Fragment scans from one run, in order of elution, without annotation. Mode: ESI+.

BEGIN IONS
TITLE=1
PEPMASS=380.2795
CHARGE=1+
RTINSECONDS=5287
107.9794 34
226.1787 10
268.1710 41
281.1545 25
293.2598 13
320.1849 35
321.3496 31
322.2852 22
338.2096 23
346.1520 13
351.8972 19
362.2102 79
363.1102 100
363.7461 22
END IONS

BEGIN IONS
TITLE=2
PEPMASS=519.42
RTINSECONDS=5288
129.0751 45
350.2446 45
361.1059 65
366.4033 40
419.3200 82
434.4546 57
435.1795 31
459.1201 50
461.1731 53
463.4671 38
481.4384 69
492.5863 100
502.3628 51
504.4778 31
END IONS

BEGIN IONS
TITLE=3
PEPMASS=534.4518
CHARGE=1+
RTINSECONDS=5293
139.8893 12
172.8025 12
211.9784 11
250.2938 13
324.0533 14
349.7730 12
415.8610 47
429.4167 15
474.8729 100
475.8726 23
492.8820 22
END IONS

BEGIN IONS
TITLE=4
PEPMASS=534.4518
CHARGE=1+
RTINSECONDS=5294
291.2339 14
440.3911 20
447.4555 23
450.0058 26
474.8260 64
475.5726 24
492.4683 11
493.0919 13
498.3761 11
500.0950 12
504.4949 12
516.6613 61
517.4487 100
518.4862 60
END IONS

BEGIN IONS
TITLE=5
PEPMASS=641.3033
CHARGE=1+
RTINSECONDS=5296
151.0954 8
295.2760 7
339.9704 45
368.2975 17
399.3885 9
479.0413 9
480.5461 6
525.0240 10
556.7629 11
581.4743 8
583.4233 17
622.8575 36
624.0756 100
624.7914 6
END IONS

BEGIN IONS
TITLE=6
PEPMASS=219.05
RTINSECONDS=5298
59.0199 5
120.9188 3
135.1743 5
140.9382 26
158.0877 4
159.0631 60
159.9842 5
161.1800 3
176.9611 13
178.0239 100
196.0914 4
201.2540 16
202.2603 3
END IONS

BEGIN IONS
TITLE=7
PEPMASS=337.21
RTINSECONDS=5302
154.9354 8
195.1285 23
222.2363 10
227.1116 22
243.3087 9
256.1189 16
263.0341 21
266.8379 18
279.2064 37
280.3005 12
295.1184 8
302.0402 16
319.3199 100
320.2910 31
END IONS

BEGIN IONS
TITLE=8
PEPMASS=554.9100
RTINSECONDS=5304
244.1763 19
248.8810 17
256.1058 19
273.2751 18
296.3302 44
297.3347 100
298.3380 53
404.1440 16
408.9077 14
419.8577 16
489.3022 17
536.5991 44
END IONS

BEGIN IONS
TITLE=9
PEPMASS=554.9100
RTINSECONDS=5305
297.3678 9
298.3568 5
327.2964 4
371.1958 3
469.4762 11
470.3847 14
494.8432 3
495.4870 4
496.3698 3
497.5132 3
499.2078 3
536.6477 38
537.8494 100
547.2191 5
END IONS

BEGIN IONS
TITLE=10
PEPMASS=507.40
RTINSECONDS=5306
191.1842 18
253.1022 33
271.0602 25
283.0634 18
293.3228 20
371.3732 36
395.1850 65
447.3667 36
448.4649 29
449.3354 20
475.5724 16
489.4578 100
490.4013 33
495.3752 19
END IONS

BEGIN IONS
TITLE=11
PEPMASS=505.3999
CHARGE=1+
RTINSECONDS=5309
355.7362 15
365.4433 14
391.0715 9
393.3653 12
417.7523 9
430.1448 14
433.0227 31
445.4736 10
447.3640 24
459.5283 10
487.4893 82
488.3657 44
489.2661 20
497.1260 100
END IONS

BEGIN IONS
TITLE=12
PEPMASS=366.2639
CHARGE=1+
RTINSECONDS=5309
90.9213 5
197.0601 100
230.1826 5
295.8137 5
351.9426 5
366.2607 8
END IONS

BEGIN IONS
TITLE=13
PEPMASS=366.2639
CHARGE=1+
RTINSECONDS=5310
106.0269 9
126.9674 11
194.9849 10
255.2597 10
279.2376 10
282.2930 15
293.3495 12
308.8958 29
320.3209 15
321.3031 43
322.3833 12
340.1490 10
348.2574 50
349.3633 100
END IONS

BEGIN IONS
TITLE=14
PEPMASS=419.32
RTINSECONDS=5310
149.0237 21
314.3426 2
335.8276 3
359.8293 2
360.8400 100
END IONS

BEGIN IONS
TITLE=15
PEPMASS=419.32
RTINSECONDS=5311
113.1284 14
127.1282 52
141.1840 25
149.0898 27
261.2383 19
265.2844 8
275.1868 100
279.1715 4
289.1375 18
293.2640 19
307.2828 6
334.1947 6
360.9195 9
402.4034 6
END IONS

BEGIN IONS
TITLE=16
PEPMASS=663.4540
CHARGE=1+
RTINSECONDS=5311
383.1414 8
439.2034 42
495.2662 100
551.3290 18
END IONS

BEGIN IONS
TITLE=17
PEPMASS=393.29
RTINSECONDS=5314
113.0568 51
149.0621 98
150.0541 62
151.0569 44
155.0510 29
168.0151 27
169.0500 20
261.9715 19
263.0939 26
279.1782 22
280.1181 100
281.1643 85
375.3388 25
376.4280 42
END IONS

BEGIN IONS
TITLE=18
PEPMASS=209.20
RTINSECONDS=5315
100.1236 3
148.9666 100
167.0337 45
189.8598 3
191.0379 75
END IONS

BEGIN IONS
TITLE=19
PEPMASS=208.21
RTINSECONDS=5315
207.1940 1
208.1003 1
208.1698 19
208.2063 100
208.2381 1
END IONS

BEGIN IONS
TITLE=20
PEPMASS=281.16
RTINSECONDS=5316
104.9926 18
109.1026 12
149.0234 77
150.0270 100
151.0287 100
183.0948 11
241.9871 13
266.2758 10
272.9975 8
281.1587 20
END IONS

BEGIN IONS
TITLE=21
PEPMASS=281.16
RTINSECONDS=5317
149.1075 11
150.0782 8
150.9864 15
182.2256 3
205.0971 15
206.0951 42
207.0743 100
235.2476 2
263.2869 10
END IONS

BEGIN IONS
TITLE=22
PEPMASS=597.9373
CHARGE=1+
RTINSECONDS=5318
311.2919 18
467.4889 15
469.1151 25
479.1888 22
490.9563 15
499.2334 21
511.5541 29
513.4183 16
521.4174 28
537.8904 100
540.2896 28
541.4515 17
580.3902 78
581.4479 88
END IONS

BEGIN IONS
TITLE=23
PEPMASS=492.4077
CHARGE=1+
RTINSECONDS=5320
253.1560 15
270.2645 36
279.1476 23
325.2992 14
362.7755 14
432.1034 28
433.2268 13
434.3158 13
447.3817 60
456.3957 14
460.7478 28
474.3226 99
475.4117 100
476.4232 14
END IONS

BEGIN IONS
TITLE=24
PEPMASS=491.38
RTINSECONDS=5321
164.2012 24
366.2423 17
371.0609 13
372.3590 12
378.3876 14
431.3309 53
432.0249 26
433.2033 17
435.1716 100
447.2869 31
450.1943 22
473.3723 43
474.4629 70
483.0609 28
END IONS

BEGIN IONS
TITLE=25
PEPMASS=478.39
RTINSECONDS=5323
102.1275 3
138.9625 2
167.9938 10
263.9018 3
304.9045 18
322.9151 22
360.8399 26
418.8580 6
419.8533 100
END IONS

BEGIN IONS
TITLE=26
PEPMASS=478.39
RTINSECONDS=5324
227.1680 9
391.1658 13
393.0979 19
405.4026 9
418.3148 12
420.3748 17
421.3701 10
433.3640 11
437.0132 12
448.0135 10
451.6929 11
460.4493 90
461.3435 100
462.2775 15
END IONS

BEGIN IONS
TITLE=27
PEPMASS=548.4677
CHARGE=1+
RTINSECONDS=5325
251.8531 16
279.0821 10
306.2101 11
308.3580 13
313.3219 12
348.2184 23
362.2663 12
436.9798 11
463.4550 24
488.2539 22
505.8409 12
530.5876 75
531.3278 100
532.2985 13
END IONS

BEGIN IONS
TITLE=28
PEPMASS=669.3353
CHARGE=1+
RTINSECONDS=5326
181.1913 10
277.3162 11
283.3185 33
295.3446 73
340.1642 24
369.4464 14
467.3561 8
522.6436 8
550.9667 20
552.6573 23
606.5878 9
650.7017 22
651.6649 98
652.4630 100
END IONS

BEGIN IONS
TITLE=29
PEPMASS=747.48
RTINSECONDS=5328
301.2000 19
469.3651 100
573.5246 2
606.6046 5
704.5349 2
END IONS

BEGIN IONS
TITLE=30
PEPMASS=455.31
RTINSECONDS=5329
301.3700 33
329.2682 59
370.1369 25
371.2368 100
392.1390 72
395.3758 33
397.3766 49
398.3415 28
419.1841 31
425.2623 24
428.4791 26
437.3385 81
438.3326 88
439.2318 28
END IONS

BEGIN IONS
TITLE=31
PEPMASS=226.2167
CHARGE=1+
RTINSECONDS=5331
127.1641 8
140.8402 52
151.1728 7
154.1107 13
155.0601 7
166.1320 68
170.0872 6
173.1556 4
180.2143 100
181.0391 14
185.0485 14
186.0748 6
208.1497 93
209.2658 40
END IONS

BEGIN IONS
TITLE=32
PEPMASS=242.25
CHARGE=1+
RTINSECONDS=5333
70.0173 2
130.1066 2
154.0937 4
169.1553 6
182.1248 82
182.9845 19
184.1656 100
199.9941 19
207.2386 7
214.0405 4
224.1363 22
225.1228 11
END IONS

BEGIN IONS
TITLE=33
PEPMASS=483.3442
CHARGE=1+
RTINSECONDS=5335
227.1640 9
263.2381 4
301.2784 5
329.3032 17
343.2794 5
367.4452 3
423.3967 12
424.2313 3
425.2657 5
465.2787 24
466.4990 16
467.3406 5
474.9511 5
483.3454 100
END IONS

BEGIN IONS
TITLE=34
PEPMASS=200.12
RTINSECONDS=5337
72.0225 11
86.1192 21
97.1218 12
137.0808 11
140.0625 65
141.0996 26
142.1362 100
154.1263 64
158.0318 19
159.0172 60
160.0232 43
177.0103 26
182.0941 63
183.0346 67
END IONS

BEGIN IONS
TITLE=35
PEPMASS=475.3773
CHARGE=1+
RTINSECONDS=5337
97.9319 7
99.9194 7
109.8663 7
149.0236 100
157.9854 7
167.9943 26
180.0213 7
277.2193 11
300.9066 10
338.8617 7
357.1508 8
END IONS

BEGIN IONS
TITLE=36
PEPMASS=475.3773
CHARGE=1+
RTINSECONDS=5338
99.0378 31
141.1342 55
149.0845 32
155.1248 37
169.1886 30
289.0549 100
303.2009 78
307.2026 90
317.2067 58
321.1823 33
335.2186 28
419.3988 78
458.3829 42
459.3925 36
END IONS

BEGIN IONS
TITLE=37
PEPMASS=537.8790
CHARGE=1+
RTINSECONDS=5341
267.2896 4
282.2480 11
283.0523 7
419.9024 62
435.8727 6
450.2793 4
477.7264 60
478.9053 100
480.1861 8
495.7990 7
504.2065 7
505.1544 23
519.9470 38
520.9739 67
END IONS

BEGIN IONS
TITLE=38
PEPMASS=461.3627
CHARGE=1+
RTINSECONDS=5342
83.0922 9
85.1056 41
99.0978 48
113.1514 6
141.1177 89
149.0014 16
155.1265 63
167.0979 3
289.1104 100
303.1045 87
303.7778 3
307.1514 43
321.1902 44
443.3469 3
END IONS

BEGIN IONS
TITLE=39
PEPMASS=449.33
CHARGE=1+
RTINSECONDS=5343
85.0647 33
99.1370 27
100.1185 9
141.1736 88
142.1060 66
143.1736 31
289.1966 32
290.1513 73
291.1586 100
308.2885 30
309.2683 27
393.0025 8
431.4225 11
432.4844 6
END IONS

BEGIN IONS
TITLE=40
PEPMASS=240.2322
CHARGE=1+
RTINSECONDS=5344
100.1013 86
122.1479 8
123.9489 7
141.1192 21
152.1346 12
178.0184 10
179.0906 14
180.2338 53
181.1827 100
182.1158 92
183.1542 19
193.0169 7
194.2046 80
223.1087 17
END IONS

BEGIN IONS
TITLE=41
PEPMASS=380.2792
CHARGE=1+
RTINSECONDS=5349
121.8670 14
153.0934 20
268.2866 28
276.1737 14
279.1332 15
281.2677 16
293.2696 19
320.2285 12
321.1232 25
324.2502 18
334.2151 22
338.1886 13
362.2281 100
363.2355 75
END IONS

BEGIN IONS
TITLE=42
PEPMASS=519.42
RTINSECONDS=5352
151.0623 18
267.2540 51
407.2910 18
446.0991 30
459.4333 22
461.1883 24
477.2384 18
481.4106 20
483.3395 39
484.3934 33
492.5961 27
501.4125 52
502.3275 100
503.9411 27
END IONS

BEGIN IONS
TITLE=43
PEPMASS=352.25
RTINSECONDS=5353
92.9102 35
208.0132 29
224.7989 33
270.2433 100
END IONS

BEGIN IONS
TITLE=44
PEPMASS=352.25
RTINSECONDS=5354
124.0443 9
142.1597 14
197.1405 15
238.1190 34
260.2976 9
266.1515 14
270.2088 23
289.1448 6
292.0894 22
293.2263 20
316.3256 10
317.2265 8
334.3252 89
335.2826 100
END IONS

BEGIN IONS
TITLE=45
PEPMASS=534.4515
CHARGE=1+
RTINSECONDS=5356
146.8745 11
288.9102 14
317.9091 10
322.9131 12
347.9215 19
393.1223 10
399.4426 9
404.8981 12
415.8611 44
416.8616 13
465.6879 11
474.8741 100
475.8739 20
492.8871 15
END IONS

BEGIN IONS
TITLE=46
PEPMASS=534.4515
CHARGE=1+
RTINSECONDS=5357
327.6720 17
362.3028 17
408.2327 20
415.9517 20
419.3580 17
449.3403 19
474.1149 23
474.8599 55
498.4512 18
499.3923 19
511.0889 23
516.5021 97
517.3796 100
518.3811 37
END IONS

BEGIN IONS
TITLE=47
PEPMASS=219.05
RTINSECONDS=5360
59.0603 8
112.0421 2
132.9458 2
137.0586 8
141.1161 12
159.0336 41
177.9908 100
196.0637 3
201.2196 14
END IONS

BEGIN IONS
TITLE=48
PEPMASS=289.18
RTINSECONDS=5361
123.1234 7
169.1884 6
191.2168 10
203.1877 18
205.0937 6
228.9350 100
229.9570 9
231.1619 19
233.1733 19
234.1085 7
243.2531 19
248.1841 10
271.2382 67
273.1960 8
END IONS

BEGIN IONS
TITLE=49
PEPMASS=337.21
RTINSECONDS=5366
135.0531 17
148.9307 15
162.9416 7
187.1918 10
245.2022 15
249.1193 11
263.2608 17
277.1389 16
279.0733 38
291.0566 9
293.2528 10
293.9315 9
301.2927 17
319.2641 100
END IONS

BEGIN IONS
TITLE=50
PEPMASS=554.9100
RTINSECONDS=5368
270.2482 8
271.0555 4
407.3907 2
469.4404 6
470.4146 18
495.3541 4
496.5265 4
497.4368 3
536.6133 17
537.8274 100
538.5818 11
END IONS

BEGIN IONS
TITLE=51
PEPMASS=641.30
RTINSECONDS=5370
249.3092 10
339.9410 49
359.1901 7
469.3575 9
524.8086 7
537.6205 9
564.5793 7
565.5115 8
581.4920 17
609.4933 7
617.4749 11
622.3164 14
623.6603 72
624.4325 100
END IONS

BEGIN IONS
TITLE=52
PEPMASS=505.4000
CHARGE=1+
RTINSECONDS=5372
183.1689 23
284.7446 19
328.7144 19
385.2917 25
420.2758 27
421.1168 16
445.2047 15
447.1536 22
464.0543 16
470.2992 32
487.4402 100
488.4306 37
490.8176 15
497.0185 99
END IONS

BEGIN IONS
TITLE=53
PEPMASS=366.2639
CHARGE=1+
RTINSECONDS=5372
105.9497 4
123.1204 4
126.0181 4
149.0179 4
159.8643 3
197.0600 100
203.1614 4
266.0604 4
321.2998 6
366.2672 9
END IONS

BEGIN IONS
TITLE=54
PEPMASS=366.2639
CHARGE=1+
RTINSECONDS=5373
97.1304 11
151.1670 20
239.1558 11
240.0932 13
306.0602 41
307.0701 15
309.0058 38
320.1755 10
321.3502 27
322.2720 19
331.3470 21
348.3006 83
349.3626 100
350.2011 12
END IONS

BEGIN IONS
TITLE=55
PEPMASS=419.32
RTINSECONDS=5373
149.0236 21
360.8395 100
369.6841 2
END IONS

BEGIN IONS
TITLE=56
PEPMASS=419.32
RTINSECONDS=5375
127.0996 71
141.1832 30
149.0093 41
167.1920 7
247.2389 7
261.1046 24
265.2108 15
275.1799 100
279.0783 14
289.2504 39
293.2110 18
334.1684 7
361.1229 22
401.3870 12
END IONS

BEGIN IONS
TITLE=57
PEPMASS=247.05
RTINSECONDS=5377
187.0230 100
205.1458 11
229.0604 4
230.0453 22
END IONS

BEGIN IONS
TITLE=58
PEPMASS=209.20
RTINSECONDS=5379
139.1461 9
148.9992 100
167.0472 53
182.2138 5
191.0822 79
END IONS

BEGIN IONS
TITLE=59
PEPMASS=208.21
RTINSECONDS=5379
207.1954 1
208.1000 1
208.1371 1
208.1699 18
208.2063 100
END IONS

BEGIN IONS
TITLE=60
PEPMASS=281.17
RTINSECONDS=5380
97.1087 11
104.9921 20
131.0365 11
131.8351 9
131.9478 10
135.0077 9
149.0237 84
150.0271 100
151.0287 79
187.9434 9
239.9836 10
263.2370 10
264.2396 14
274.8101 12
END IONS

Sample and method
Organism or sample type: Homo sapiens
Acquired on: LTQ Orbitrap Velos
Study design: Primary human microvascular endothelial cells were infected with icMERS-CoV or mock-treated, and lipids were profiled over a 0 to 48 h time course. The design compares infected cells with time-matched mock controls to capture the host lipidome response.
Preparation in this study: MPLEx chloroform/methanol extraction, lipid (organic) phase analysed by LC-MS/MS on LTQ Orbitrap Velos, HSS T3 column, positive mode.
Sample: time: 36 h; material: primary human microvascular endothelial cells; treatment: mock infection; method: lipidomics, positive mode, HSS T3 column, LTQ Orbitrap Velos; extract: MPLEx chloroform phase (lipids)
Dataset: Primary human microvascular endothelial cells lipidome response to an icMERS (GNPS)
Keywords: omics, lipidomics, MERS-CoV
